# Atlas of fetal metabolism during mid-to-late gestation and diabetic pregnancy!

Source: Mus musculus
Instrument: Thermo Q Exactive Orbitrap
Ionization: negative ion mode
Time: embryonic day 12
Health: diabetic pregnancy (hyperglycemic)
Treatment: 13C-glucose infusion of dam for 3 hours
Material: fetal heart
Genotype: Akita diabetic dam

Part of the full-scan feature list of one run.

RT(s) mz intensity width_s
394 282.1184 9.8e4 26
394 196.0637 9.7e4 29
394 139.9830 8.2e4 29
394 272.0535 8.1e4 19
394 220.0390 6.9e4 39
394 201.0755 6.1e4 26
394 260.9793 6.0e4 19
394 132.8663 5.9e4 42
394 327.0557 5.2e4 19
394 135.0496 5.1e4 23
394 303.0009 5.0e4 23
394 96.9715 4.1e4 23
394 127.0246 3.9e4 19
394 164.8346 3.6e4 16
394 134.8634 3.4e4 35
394 274.0505 3.4e4 16
394 361.9734 3.2e4 16
394 371.0816 3.1e4 29
394 372.0855 2.4e4 16
394 219.0862 2.2e4 19
394 265.0016 2.0e4 16
394 229.0706 2.0e4 116
394 100.9695 1.9e4 16
397 94.9235 1.6e5 23
397 304.0149 1.0e5 26
397 96.9573 7.8e4 16
397 150.8851 4.8e4 16
397 152.8821 4.5e4 16
397 218.9398 3.6e4 19
397 96.9206 3.3e4 23
397 96.9796 3.0e4 29
397 363.9702 2.8e4 19
397 170.0558 2.8e4 39
397 136.8901 2.7e4 32
397 98.9543 2.7e4 19
397 650.1366 2.1e4 19
397 357.1404 1.7e4 13
397 422.1592 1.7e4 13
400 199.8037 1.4e5 23
400 133.0506 1.1e5 227
400 317.1077 1.0e5 19
400 325.0934 9.3e4 19
400 316.0792 8.6e4 22
400 338.0611 8.4e4 16
400 306.0118 8.0e4 26
400 96.9784 6.2e4 16
400 324.0968 3.9e4 13
400 416.1395 3.9e4 16
400 472.1288 3.9e4 13
400 323.1279 3.7e4 16
400 331.1137 3.6e4 16
400 344.0818 3.6e4 13
400 170.8319 3.5e4 26
400 226.9951 3.4e4 29
400 74.9604 2.6e4 26
400 348.0862 2.6e4 13
400 330.0597 2.5e4 23
400 378.0804 2.2e4 19
400 168.8348 2.1e4 19
400 129.0334 1.7e4 13
403 256.1124 1.9e5 19
403 253.1024 1.8e5 19
403 160.0600 1.6e5 19
403 251.0956 1.4e5 19
403 572.0778 1.4e5 22
403 320.0756 1.2e5 19
403 252.0990 1.2e5 19
403 326.0636 1.1e5 19
403 285.1196 1.0e5 19
403 262.9950 7.5e4 16
403 260.9971 7.4e4 16
403 162.0667 6.7e4 22
403 373.0976 6.3e4 19
403 292.0891 5.7e4 19
403 289.0789 4.5e4 16
403 259.1226 4.2e4 19
403 328.0607 3.9e4 16
403 353.0883 3.7e4 32
403 287.0724 3.7e4 16
403 322.0996 3.6e4 19
403 322.0727 3.6e4 19
403 288.0661 3.6e4 13
403 224.0612 3.5e4 16
403 236.0764 3.4e4 29
403 273.1003 3.2e4 19
403 346.0696 3.2e4 16
403 299.9918 2.9e4 13
403 288.0755 2.9e4 13
403 195.0289 2.8e4 22
403 269.0148 2.6e4 13
403 289.0689 2.4e4 19
403 457.1439 2.2e4 16
403 267.0171 2.2e4 13
403 216.0865 1.9e4 74
407 288.9920 1.3e5 19
407 401.0922 1.3e5 19
407 290.0875 1.3e5 22
407 290.9900 1.1e5 19
407 208.9334 1.1e5 26
407 189.0868 9.8e4 16
407 222.0641 9.0e4 22
407 192.0499 8.2e4 19
407 134.8931 7.9e4 32
407 209.0289 7.8e4 29
407 184.0805 6.7e4 22
407 161.0076 6.3e4 32
407 321.0481 6.0e4 19
407 360.0860 6.0e4 25
407 216.0497 5.5e4 19
407 72.0076 5.2e4 22
407 210.9304 4.8e4 22
407 371.1352 4.7e4 13
407 224.0116 4.5e4 32
407 490.1753 3.9e4 13
407 311.1073 3.7e4 16
407 285.0446 3.1e4 16
407 132.0562 2.9e4 19
407 214.0477 2.9e4 16
407 417.1777 2.7e4 29
407 186.0871 2.6e4 19
407 118.0530 2.1e4 13
407 139.0055 2.0e4 22
407 319.0796 2.0e4 13
407 304.9979 1.8e4 23
410 250.0495 1.8e5 19
410 405.1236 1.6e5 16
410 272.0615 1.5e5 16
410 300.1289 1.3e5 16
410 251.0529 1.2e5 19
410 250.0591 1.0e5 16
410 252.0659 9.0e4 19
410 249.0464 8.3e4 19
410 189.0754 7.9e4 41
410 256.0488 6.6e4 25
410 399.1299 6.5e4 19
410 178.0052 6.5e4 13
410 251.0625 6.1e4 19
410 216.0291 4.9e4 22
410 158.0420 4.7e4 13
410 195.0402 4.6e4 16
410 306.1490 4.6e4 13
410 252.0562 4.1e4 13
410 244.0665 3.7e4 13
410 214.9951 3.2e4 22
410 254.0631 2.8e4 13
410 274.1765 2.8e4 13
410 344.0908 2.5e4 22
410 290.1257 2.5e4 13
410 174.0070 2.3e4 13
410 94.9915 2.1e4 45
410 343.0873 2.0e4 32
410 114.9565 1.9e4 168
410 184.9532 1.8e4 35
410 114.9891 1.5e4 12
413 201.0699 1.1e5 44
413 381.0709 1.0e5 26
413 198.0597 5.3e4 22
413 229.0819 4.8e4 29
413 385.1147 4.5e4 16
413 358.1344 4.4e4 13
413 118.0641 3.7e4 16
413 245.0859 3.3e4 26
413 302.0719 3.3e4 13
413 177.0392 2.8e4 35
413 184.9682 1.7e4 29
416 217.0385 1.8e5 42
416 223.0489 1.8e5 19
416 298.1133 1.6e5 16
416 179.0336 1.3e5 25
416 239.0762 1.2e5 22
416 282.0504 1.1e5 13
416 218.0325 9.5e4 42
416 272.9991 8.4e4 13
416 219.0357 8.4e4 38
416 304.1335 6.8e4 19
416 396.0173 6.6e4 19
416 375.1140 5.9e4 25
416 413.1327 5.6e4 10
416 435.1343 5.4e4 19
416 286.9769 5.2e4 22
416 413.1093 4.8e4 19
416 195.0809 4.8e4 16
416 460.1081 4.8e4 35
416 297.9716 3.7e4 44
416 376.0650 3.4e4 19
416 369.1193 2.6e4 25
416 139.0134 2.1e4 22
419 155.0083 1.7e5 25
419 521.0313 1.7e5 13
419 337.0902 1.3e5 19
419 646.0461 1.1e5 13
419 231.0976 1.1e5 35
419 190.0309 8.9e4 22
419 771.0602 8.8e4 13
419 338.0936 7.8e4 16
419 312.1054 6.1e4 16
419 320.0645 5.3e4 25
419 427.1245 4.7e4 31
419 397.1140 4.6e4 16
419 710.1375 4.1e4 16
419 205.0702 4.1e4 31
419 327.0855 3.0e4 25
419 292.0716 2.8e4 25
422 896.0750 6.2e4 16
422 206.0374 3.0e4 22
422 168.0417 2.7e4 22
426 205.0339 1.0e5 31
429 999.1073 1.8e5 19
429 374.0355 1.8e5 25
429 631.1380 1.3e5 25
429 756.1517 9.6e4 22
429 811.5861 9.0e4 19
429 936.5995 7.5e4 16
429 167.9958 7.1e4 25
429 207.9886 6.1e4 28
429 149.9851 6.0e4 22
429 318.0754 5.5e4 28
429 404.1118 4.1e4 19
429 128.0008 4.1e4 22
429 93.9711 4.0e4 19
429 197.9741 3.3e4 25
429 813.0857 3.0e4 19
429 250.1438 2.7e4 74
432 250.0195 1.6e5 22
432 226.0473 1.0e5 19
432 299.1003 9.8e4 19
432 106.9792 7.9e4 22
432 312.0858 7.8e4 22
432 182.9549 7.8e4 54
432 881.1654 7.1e4 22
432 242.0788 6.5e4 22
432 383.1002 6.4e4 44
432 128.0060 5.8e4 25
432 78.9571 5.4e4 16
432 302.1001 5.1e4 16
432 81.9513 5.0e4 28
432 438.1477 4.9e4 25
432 249.1243 4.8e4 19
432 181.0256 3.3e4 16
432 938.0983 3.2e4 13
432 185.0441 2.3e4 22
432 83.2322 2.0e4 13
435 175.0598 1.0e5 44
435 249.0654 1.0e5 19
435 193.0128 8.7e4 25
435 368.1064 8.2e4 22
435 370.1130 6.5e4 32
435 73.5671 5.3e4 25
435 440.0362 4.8e4 22
435 152.9943 4.6e4 19
435 88.0477 4.5e4 19
435 313.1340 4.3e4 32
435 308.1166 4.1e4 72
435 217.0706 3.4e4 76
435 179.9959 2.8e4 35
435 318.1562 2.7e4 16
435 940.1331 2.4e4 13
438 190.0131 1.8e5 28
438 309.0864 1.5e5 28
438 330.0754 1.1e5 41
438 114.0264 8.7e4 31
438 180.0288 7.9e4 28
438 191.0548 7.7e4 62
438 182.0648 7.1e4 35
438 369.1098 6.4e4 28
438 880.1476 6.4e4 19
438 387.1637 6.0e4 19
438 209.0080 5.6e4 22
438 329.1236 5.4e4 57
438 270.0279 4.3e4 25
438 182.9289 4.2e4 32
438 125.0340 3.9e4 22
438 262.0560 3.7e4 32
438 402.1631 3.5e4 15
438 371.1172 2.9e4 22
438 182.0082 2.6e4 19
438 112.0387 2.6e4 35
441 630.1187 1.7e5 19
441 180.0582 1.4e5 31
441 124.0267 1.3e5 25
441 373.1238 1.3e5 28
441 367.1029 1.2e5 28
441 105.0363 1.1e5 28
441 211.0812 1.0e5 22
441 755.1333 9.8e4 15
441 74.0223 9.3e4 28
441 432.1276 8.0e4 41
441 91.0296 6.9e4 32
441 115.0297 5.8e4 31
441 379.1441 3.6e4 19
441 95.0123 3.5e4 28
441 198.0064 3.5e4 47
441 312.0939 3.1e4 12
441 311.1278 3.0e4 19
441 222.0607 2.7e4 28
441 220.1458 2.7e4 88
441 129.0566 2.5e4 16
444 118.0395 1.4e5 35
444 173.0441 1.3e5 35
444 143.0335 1.3e5 51
444 103.9974 1.2e5 156
444 182.9356 1.0e5 107
444 90.0262 1.0e5 35
444 145.0412 1.0e5 22
444 181.0615 9.0e4 31
444 123.0471 8.8e4 38
444 165.0102 8.5e4 16
444 112.0500 7.4e4 38
444 146.0575 7.1e4 25
444 253.0559 6.7e4 22
444 310.1240 6.5e4 22
444 102.0262 6.2e4 41
444 395.0786 5.9e4 22
444 120.0367 5.5e4 35
444 88.0297 4.5e4 19
444 184.9325 3.8e4 260
444 366.1075 3.8e4 25
444 417.1865 3.5e4 25
444 197.0558 3.1e4 35
444 349.0646 3.1e4 22
444 256.0597 2.8e4 16
444 316.1446 2.2e4 16
448 144.0049 1.8e5 53
448 311.1084 1.5e5 22
448 327.1308 1.4e5 19
448 294.0948 1.4e5 19
448 248.0709 1.1e5 25
448 276.0844 1.1e5 28
448 73.5678 1.1e5 19
448 361.0910 1.0e5 22
448 328.1339 1.0e5 19
448 391.1015 9.8e4 19
448 912.1276 9.4e4 19
448 167.0642 7.5e4 35
448 436.1113 7.0e4 22
448 358.0799 6.3e4 25
448 214.0132 6.2e4 32
448 242.0967 5.8e4 28
448 667.1167 5.7e4 22
448 190.0345 5.5e4 69
448 162.0474 5.1e4 38
448 279.0759 5.0e4 25
448 793.1682 4.6e4 13
448 110.0068 4.6e4 19
448 291.0850 4.4e4 16
448 808.1688 4.1e4 13
448 273.0744 3.8e4 28
448 203.0548 3.7e4 98
448 242.0142 3.5e4 25
448 363.0977 3.5e4 19
448 170.0445 3.1e4 57
448 163.0508 2.9e4 44
448 186.1124 2.9e4 28
451 113.0341 1.7e5 25
451 241.0109 1.1e5 31
451 193.0341 9.3e4 38
451 182.9712 8.8e4 1094
451 145.0807 8.3e4 16
451 292.0580 8.2e4 19
451 121.0392 8.0e4 35
451 317.1287 7.3e4 19
451 771.1191 6.3e4 13
451 376.0997 6.1e4 28
451 312.1117 6.1e4 22
451 167.0422 5.2e4 22
451 397.1215 4.9e4 19
451 139.0055 4.6e4 41
451 418.1122 4.2e4 25
451 116.9269 3.9e4 19
451 313.1159 3.6e4 16
451 364.1006 3.5e4 13
451 277.0577 3.1e4 16
451 343.0806 3.0e4 35
451 243.0174 3.0e4 16
451 232.0239 2.5e4 41
451 103.0296 2.5e4 32
451 113.0592 2.2e4 47
454 219.0691 1.8e5 25
454 122.0313 1.7e5 38
454 196.0272 1.4e5 25
454 417.0935 1.3e5 19
454 272.1074 1.2e5 22
454 236.0765 1.2e5 28
454 164.9947 1.2e5 25
454 321.1291 9.8e4 22
454 255.0080 9.5e4 16
454 365.1341 8.5e4 25
454 433.0551 8.3e4 13
454 267.0905 7.8e4 22
454 268.0940 5.9e4 25
454 222.0793 5.6e4 22
454 164.9616 5.6e4 16
454 414.0836 5.5e4 13
454 371.0818 5.5e4 35
454 188.1027 4.9e4 19
454 223.0827 4.3e4 19
454 237.0799 4.0e4 22
454 269.0970 3.8e4 22
454 377.1026 3.5e4 22
454 247.0310 3.4e4 28
